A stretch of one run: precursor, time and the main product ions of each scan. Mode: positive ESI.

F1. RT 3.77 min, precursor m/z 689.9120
strong (>30%): 89.0596 133.0869 177.1147 687.4399 689.9133
medium (5-30%): 102.0674 124.0784 144.0780 146.0944 155.0987 166.0901 175.0967 186.1176 221.1381 243.1522 265.1645 298.1699 678.9235 679.9398 681.4066 681.9009 687.9314

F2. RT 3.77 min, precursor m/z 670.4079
strong (>30%): 89.0582 133.0851 243.1496
medium (5-30%): 102.0672 124.0793 131.0710 146.0882 175.0932 177.1129 199.1236 221.1373 222.1425 265.1645 283.1690 309.1966 353.2194 659.3795 659.4025 659.8767 663.9257 667.8947 668.3915

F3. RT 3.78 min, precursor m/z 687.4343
strong (>30%): 89.0591 133.0868 177.1114 687.4376
medium (5-30%): 103.0409 146.0903 166.0895 221.1387 265.1676 273.1400 309.1980 314.1757 378.3140 502.3167 670.2983 678.9271 679.4250 679.9374 681.3478 681.3983 684.3542 685.3319

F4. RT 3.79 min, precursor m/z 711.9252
strong (>30%): 89.0593 133.0844 709.4462 711.9235
medium (5-30%): 87.0429 102.0687 144.0775 166.0901 177.1123 210.1175 232.1205 257.1263 486.3120 588.0491 658.2173 700.9344 701.4436 701.9199 703.4116 703.9048 709.9492
weak (<5%): 124.0827

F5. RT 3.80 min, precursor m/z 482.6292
strong (>30%): 89.0586 133.0851 155.1000 166.0899 177.1125 188.1036
medium (5-30%): 80.0540 87.0432 90.0621 102.0670 124.0810 144.0776 146.0939 168.1034 175.0957 190.1187 199.1241 210.1182 221.1391 243.1559 254.1374 305.1505

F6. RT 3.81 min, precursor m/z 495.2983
strong (>30%): 89.0596 133.0848 396.3272 414.3375 415.3418
medium (5-30%): 87.0454 134.0888 144.0814 166.0898 177.1134 188.1035 210.1169 221.1182 221.1383 232.1268 243.1499 254.1427 397.3228 398.3232 414.2901 491.9503 495.2920

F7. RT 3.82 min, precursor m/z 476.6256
strong (>30%): 89.0596 124.0810 133.0848 155.0975 177.1120
medium (5-30%): 80.0553 87.0422 102.0673 131.0689 134.0897 144.0745 146.0934 164.1040 168.0753 168.1071 178.1143 190.1228 199.1257 221.1406 232.1342 243.1522 461.2879

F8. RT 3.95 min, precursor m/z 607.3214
strong (>30%): 180.1035 303.1324 607.3227
medium (5-30%): 133.0859 161.0690 177.1134 179.1004 181.0955 254.1405 257.1268 285.1205 301.1559 315.1382 317.1492 319.1590 348.1570 351.1749 358.1800 394.2118 482.2201 483.2389 526.4285

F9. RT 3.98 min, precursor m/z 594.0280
strong (>30%): 89.0581 133.0862 177.1134
medium (5-30%): 87.0420 90.0618 102.0673 117.0925 124.0804 131.0681 144.0793 155.0972 190.1166 199.1290 210.1137 221.1384 243.1486 265.1562 345.1810 466.2513 470.2654 591.3195 592.3204

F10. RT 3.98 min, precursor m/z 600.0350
strong (>30%): 89.0579 133.0863 177.1105 188.1032 221.1400
medium (5-30%): 80.0537 102.0668 103.0746 117.0934 124.0809 144.0772 155.1017 166.0894 178.1182 207.0625 210.1157 232.1312 243.1550 265.1656 309.1920 597.3733 598.3624

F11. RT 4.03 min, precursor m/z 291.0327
strong (>30%): 145.0648 158.9763 160.9725 291.0326
medium (5-30%): 122.9972 155.0595 159.9790
weak (<5%): 132.0568 157.0205 177.1166 189.0767 198.9808 221.0979 238.0534 239.1280

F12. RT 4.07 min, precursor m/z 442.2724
strong (>30%): 142.0253
medium (5-30%): 117.0880 144.0305 283.2364 405.2537 423.2825 425.3135 428.3150 442.2740
weak (<5%): 135.0779 145.0980 402.1769

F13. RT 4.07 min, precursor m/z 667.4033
strong (>30%): 89.0600 177.1140
medium (5-30%): 81.0708 87.0306 103.0460 119.0843 133.0865 166.0884 178.1143 186.1253 210.1193 243.1519 256.1553 265.1645 285.8532 298.1721 307.1889 357.2061 365.2437 401.1448 659.8882 665.3321

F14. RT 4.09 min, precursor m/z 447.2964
strong (>30%): 428.3164 447.2927
medium (5-30%): 429.3214 430.3274 431.3317
weak (<5%): 102.0685 139.1005 184.0413 193.1193 204.8844 256.1066 260.1139 277.0017 289.1564 385.1319 386.2324 409.2731 410.2734 411.2896 414.1045 431.4018 445.1131

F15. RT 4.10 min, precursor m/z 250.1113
strong (>30%): 182.0495 250.1119
medium (5-30%): 134.0470 183.0487 194.0463
weak (<5%): 165.0225

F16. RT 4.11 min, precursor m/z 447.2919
strong (>30%): 428.3146 447.2920
medium (5-30%): 429.3105 430.3294 431.3388
weak (<5%): 80.0553 105.0435 128.0674 143.0864 147.1192 161.0938 168.1058 199.1423 200.1329 224.1540 225.1277 237.0740 269.1990 283.1817 305.1710 373.2385 379.2607

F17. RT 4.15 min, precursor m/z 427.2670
strong (>30%): 117.0896 425.1780 425.2202 425.2911 427.2678
medium (5-30%): 135.1207 150.0104 157.0984 159.0766 160.1006 162.1211 175.1360 257.1763 305.1302 329.2460 355.2347 357.2689 365.1683 371.2555 409.1765 409.2156 424.2808

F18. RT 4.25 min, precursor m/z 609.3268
strong (>30%): 148.0749 150.0943 166.0851 291.1693 293.1859 346.1885 464.2146 465.2234 589.3019 590.3106 609.3319
medium (5-30%): 89.0579 152.0718 168.1029 180.0998 267.1667 301.1632 304.1542 406.2063 467.2386 606.3290 607.3218

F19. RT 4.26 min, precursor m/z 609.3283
strong (>30%): 148.0754 166.0890 168.1020 291.1706 293.1824 464.2182 465.2270 589.3029 590.3067 606.3351 607.2944 607.3327 609.3336
medium (5-30%): 133.0853 150.0918 180.0983 273.1599 275.1715 301.1579 333.1848 406.2133 591.3069

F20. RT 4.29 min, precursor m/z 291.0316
strong (>30%): 158.9757 291.0326
medium (5-30%): 81.0698 122.9956 131.0488 132.0578 145.0641 155.0602 159.9891 160.9743 169.8975 191.0988 228.2323 254.0515 255.0534
weak (<5%): 107.0486 191.0857 217.0924 229.2303 258.0666

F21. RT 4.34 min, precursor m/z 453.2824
strong (>30%): 453.2840
medium (5-30%): 109.0950 145.1035 147.1149 213.1223 357.2775 451.2358
weak (<5%): 119.0845 123.1185 159.1156 202.1154 213.1657 235.1693 254.1265 280.0775 289.1549 307.0008 393.2665 407.7092 415.2930 422.2293 433.1851

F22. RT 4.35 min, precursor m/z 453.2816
strong (>30%): 453.2847
medium (5-30%): 351.2496 357.2722
weak (<5%): 149.0932 173.1275 177.0906 201.1099 249.1824 250.1472 281.1537 297.1686 307.2032 375.2578 375.2881 393.2533 394.2746 397.3024 424.6974 433.1886 433.3253 436.3221 437.2905

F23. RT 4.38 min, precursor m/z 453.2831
strong (>30%): 453.2834
medium (5-30%): 133.0859 151.1129 157.0623 178.0927 197.1514 247.1773 300.1530 451.2318 451.2695
weak (<5%): 101.0579 130.0880 135.1147 187.1099 206.1792 267.1829 268.1933 339.6748 351.2448 422.0408 444.1572 449.2688

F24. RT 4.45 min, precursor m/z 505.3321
strong (>30%): 505.3351
weak (<5%): 122.1025 149.0478 149.0977 158.9770 185.0489 235.0709 238.0314 241.1601 248.0818 275.0337 294.0712 349.2032 398.1316 439.3120 449.2916 462.4223 468.3535 484.7958 486.1433 503.2707 503.3242

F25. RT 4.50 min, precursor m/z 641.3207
strong (>30%): 301.1554 516.2352
medium (5-30%): 149.0918 152.1165 177.1240 245.1273 275.0428 277.0394 284.1497 296.6925 303.1395 315.1514 363.1323 431.1683 432.1905 517.2341 581.3476 595.1227 619.3050 623.3053 639.3828 641.3166

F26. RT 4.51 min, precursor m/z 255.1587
strong (>30%): 195.1362 255.1616
medium (5-30%): 89.0574 125.0970 128.0778 149.1287 151.1509 152.1139 152.1534 155.0728 167.1437 177.1277 187.0379 193.1240 193.1526 193.1727 196.1460 200.1003 217.1147 220.1391 237.1496 253.1100

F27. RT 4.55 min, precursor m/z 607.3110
strong (>30%): 133.0850 150.0911 229.1315 289.1549 290.1608 293.1823 607.3047
medium (5-30%): 148.0754 168.1029 206.7766 251.0330 272.1460 273.1149 288.1521 288.1823 291.1758 299.1412 363.1494 405.2427 452.2219 524.1316 552.2838

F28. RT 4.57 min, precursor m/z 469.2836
strong (>30%): 469.2774
medium (5-30%): 109.1010 137.1374 159.1181 164.0232 173.0964 183.0545 193.1183 197.1030 215.1208 217.1685 253.1962 271.1352 277.0305 347.1712 381.2051 411.2667 415.2814 466.2899 467.2375 467.2618 467.3139

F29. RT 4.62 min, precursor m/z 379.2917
strong (>30%): 319.1560 361.2843
medium (5-30%): 81.0706 121.1007 135.1184 147.0804 151.0735 159.1171 171.1174 175.0735 177.1264 189.1239 237.1464 238.1584 241.1508 245.1518 245.1898 255.1757 301.1635 344.2614 362.2748 362.3040

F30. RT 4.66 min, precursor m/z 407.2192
strong (>30%): 407.2226
medium (5-30%): 83.0846 105.0704 107.0869 116.0717 126.1059 147.1177 241.1233 241.1819 275.1965 291.0372 299.1691 323.1622 325.2452 375.7096 387.2515 388.2967 389.1539 389.2732 390.2235 405.2607 405.6595

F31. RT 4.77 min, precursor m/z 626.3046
strong (>30%): 623.0337
medium (5-30%): 245.9334 343.1681 345.1813 471.2655 532.1771 534.1571 593.3319 594.3332 595.3567 623.3231 624.0319 624.2948
weak (<5%): 169.0046 247.9357 344.1763 365.0851 425.0970 470.2623

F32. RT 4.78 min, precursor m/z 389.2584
strong (>30%): 323.2362 369.2421 370.2448 387.2531
medium (5-30%): 97.0642 109.0642 121.0648 123.0791 145.0999 173.0950 185.1319 199.1477 227.1434 324.2394 333.2206 351.2328 352.2351
weak (<5%): 119.0857 147.0795 157.1010 371.2462 389.2616

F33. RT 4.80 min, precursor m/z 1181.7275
strong (>30%): 409.2351
medium (5-30%): 369.2437 387.2539 388.2560 404.2813 410.2383 602.3525 602.8608 795.4795 796.4803 811.4390
weak (<5%): 812.4477

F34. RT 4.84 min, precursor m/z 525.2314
strong (>30%): 525.2322
medium (5-30%): 102.0683 117.0682 133.1009 145.1002 161.1285 207.1432 221.1557 247.1700 247.2164 313.1724 345.1647 405.1761 405.2835 406.1884 465.2099 466.2237 471.3488 488.3286 515.1843 523.2603 523.3251

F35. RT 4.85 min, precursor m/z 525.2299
strong (>30%): 525.2329
medium (5-30%): 131.0862 135.1148 137.0934 145.1011 159.0791 161.1363 194.0937 263.1625 269.1938 283.2108 309.1288 345.1722 346.1626 392.0353 405.1865 465.2112 467.2024 467.2267 467.2718 486.2824 523.2824

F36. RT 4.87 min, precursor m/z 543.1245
strong (>30%): 541.1265 543.1254
medium (5-30%): 117.0914 423.1127 424.1039 481.2386 484.1053 541.2628 541.3249
weak (<5%): 318.1778 360.1698 365.1693 394.0964 395.1085 396.1089 410.0981 426.0987 440.0989 443.1870 454.0951 521.9338 540.3022

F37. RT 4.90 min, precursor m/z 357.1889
strong (>30%): 357.1882
medium (5-30%): 285.2169
weak (<5%): 91.0578 95.0868 97.0622 99.0793 135.1135 137.0938 171.0111 172.1404 173.1340 187.0472 189.1672 195.1721 215.1406 218.1630 221.2128 269.1720 281.2497 283.1974 297.7687 355.2212

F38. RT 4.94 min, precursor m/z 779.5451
strong (>30%): 389.2689 391.2835
medium (5-30%): 327.2658 353.2460 355.2615 371.2577 373.2749 390.2705 392.2850
weak (<5%): 335.2372

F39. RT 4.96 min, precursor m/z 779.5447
strong (>30%): 389.2690 391.2827
medium (5-30%): 353.2495 373.2729 390.2725
weak (<5%): 177.1309 215.1778 354.2452 371.2635 392.2866

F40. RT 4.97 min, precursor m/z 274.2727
strong (>30%): 274.2751
medium (5-30%): 104.0716 111.0803 147.0789 185.0999 188.0537 197.1471 233.1311 235.1333 256.2708 272.2640
weak (<5%): 106.0908 113.0259 119.0778 126.0200 156.0662 173.0915 178.0923 185.1304 205.0428 257.2686 259.1870

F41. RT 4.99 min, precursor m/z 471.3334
strong (>30%): 171.1378
medium (5-30%): 172.1409 453.3059 454.3076
weak (<5%): 469.2020

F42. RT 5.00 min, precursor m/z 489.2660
strong (>30%): 489.2696
medium (5-30%): 119.0877
weak (<5%): 109.0992 133.0902 163.1119 165.1130 175.1508 187.1097 211.1169 231.1673 253.1926 325.2070 345.2597 370.1610 371.2350 399.2756 404.4208 445.2416 454.2513 473.1661 475.8459 487.3293

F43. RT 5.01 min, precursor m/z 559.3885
strong (>30%): 171.1378
medium (5-30%): 133.0852 172.1426 541.3571 542.3617 559.3862

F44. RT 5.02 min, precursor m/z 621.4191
strong (>30%): 477.9890 540.0074 621.4208
medium (5-30%): 204.9738 243.9402 245.9386 246.9193 247.9324 265.9467 267.9414 269.9355 287.9464 289.9441 290.9270 311.9477 329.9613 331.9529 393.9701 413.9733 455.9903 475.9942 558.0125

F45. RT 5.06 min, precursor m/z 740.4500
strong (>30%): 740.4491
weak (<5%): 171.1393 172.1386 595.3270 675.2802 737.4738 738.5347

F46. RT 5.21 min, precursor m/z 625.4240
strong (>30%): 313.2148 622.0297
medium (5-30%): 121.0644 295.2057 314.2195 540.0055 623.0314
weak (<5%): 245.9371 558.0145

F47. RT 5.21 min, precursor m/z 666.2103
strong (>30%): 648.1990 666.2109
medium (5-30%): 199.1705 353.1738 355.2548 357.1505 373.2793 437.2097 440.0900 513.1280 525.1334 526.1337 560.1451 562.1476 576.1683 589.1912 591.1931 620.1747 649.1987 650.2007 651.1992 664.3541

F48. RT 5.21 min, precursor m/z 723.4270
strong (>30%): 411.2505 412.2540 413.2648
medium (5-30%): 119.0878 355.2634 373.2713 408.3097 414.2673 415.2061
weak (<5%): 135.0792 356.2675 374.2779

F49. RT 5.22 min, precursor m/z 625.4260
strong (>30%): 313.2161 622.0290
medium (5-30%): 121.0641 295.2062 314.2186 540.0065 623.0328
weak (<5%): 245.9376 477.9847

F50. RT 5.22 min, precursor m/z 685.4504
strong (>30%): 355.2626 356.2676 373.2737
medium (5-30%): 227.1775 241.1939 337.2536 374.2767
weak (<5%): 147.1160 199.1476 261.1868 338.2574

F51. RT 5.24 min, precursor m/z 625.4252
strong (>30%): 622.0293
medium (5-30%): 121.0651 313.2165 314.2189 540.0023 623.0325
weak (<5%): 245.9368

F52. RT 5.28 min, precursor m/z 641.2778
strong (>30%): 639.2973 641.2823
medium (5-30%): 129.0718 144.0951 157.0943 171.1160 199.1511 230.0518 240.1830 313.2665 323.2491 330.2107 400.2093 459.2387 521.2316 581.1981 581.2592 582.2554
weak (<5%): 325.8825 341.2159 343.2139 461.2119

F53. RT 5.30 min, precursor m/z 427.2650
strong (>30%): 285.2417
medium (5-30%): 198.0486 229.2199 254.2515 286.2439 287.2523 365.2089 391.2982 408.2523 409.2555 425.2546 427.2629
weak (<5%): 305.2078

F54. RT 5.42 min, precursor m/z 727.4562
strong (>30%): 413.2675 415.2828
medium (5-30%): 87.0450 89.0607 225.1694 275.0393 277.0398 335.2118 355.2648 357.2784 414.2715 416.2821 433.2943 434.2966 487.2495 667.2958 725.3370 727.4600
weak (<5%): 323.2537 334.2119 417.2909 666.2944

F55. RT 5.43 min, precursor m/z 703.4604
strong (>30%): 337.2496 355.2616 356.2669 357.2777 373.2724
medium (5-30%): 121.0992 135.1140 161.1334 211.1469 225.1624 247.1700 261.1834 319.2409 338.2568 345.2025 358.2775 374.2778 375.2859
weak (<5%): 145.1006 147.1165 267.2096 371.1640

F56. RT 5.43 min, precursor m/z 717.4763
strong (>30%): 355.2626 357.2773 373.2720
medium (5-30%): 159.1183 227.1812 337.2517 338.2530 356.2660 358.2838 374.2766 375.2911
weak (<5%): 213.1666 229.1559

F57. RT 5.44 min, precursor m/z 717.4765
strong (>30%): 355.2648 373.2742
medium (5-30%): 229.1555 247.1689 285.2257 319.2450 337.2522 338.2564 356.2666 357.2800 374.2755 375.2857 408.3066
weak (<5%): 161.1356 175.1478 185.1351 199.1486 213.1627 225.1607 261.1798 279.2061 358.2851

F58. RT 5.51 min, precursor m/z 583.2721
strong (>30%): 581.2932 583.2748
medium (5-30%): 119.0840 147.1149 171.1360 201.1624 261.1848 401.2304 403.2070 461.2510 462.2560 463.2350 521.2750 522.2764 523.2439
weak (<5%): 87.0426 123.1178 135.1153 341.2084 343.1817 402.2356 464.2318

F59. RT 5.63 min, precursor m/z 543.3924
strong (>30%): 199.1694
medium (5-30%): 200.1721 525.3630 543.3928
weak (<5%): 133.0848 526.3666

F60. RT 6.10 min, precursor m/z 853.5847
strong (>30%): 853.5894
medium (5-30%): 133.0845
weak (<5%): 117.1063 145.0973 155.0603 177.1113 247.2094 331.1663 364.8540 523.7941 599.8593 673.3190 705.5940 760.5679 793.3615 840.0317 849.5615 849.6595 850.5562 850.6507 851.5296 851.5542

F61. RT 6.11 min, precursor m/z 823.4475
strong (>30%): 722.5167 823.4495
medium (5-30%): 89.0600 133.0872 177.1217 291.2323 318.2959 468.3090 703.4972 721.5131 723.5149 743.5511 744.5708 821.5281
weak (<5%): 119.0862 121.0625 339.2350 407.2077 411.2408 598.7194 704.5053 820.4992

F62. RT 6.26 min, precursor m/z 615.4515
strong (>30%): 227.2007
medium (5-30%): 89.0593 133.0853 228.2038 597.4224 615.4512
weak (<5%): 598.4238

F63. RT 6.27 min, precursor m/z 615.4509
strong (>30%): 227.2006
medium (5-30%): 89.0593 133.0853 228.2042 597.4207 598.4240 615.4516

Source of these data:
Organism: Homo sapiens
Instrument: maXis impact HD
Study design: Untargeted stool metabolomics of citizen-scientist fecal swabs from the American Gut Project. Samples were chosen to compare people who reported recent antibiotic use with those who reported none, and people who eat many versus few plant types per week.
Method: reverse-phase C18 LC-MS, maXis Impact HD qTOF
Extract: 90% ethanol-water
Material: stool (fecal swab)
Title: American Gut Phase 1 - Metabolomics
Repository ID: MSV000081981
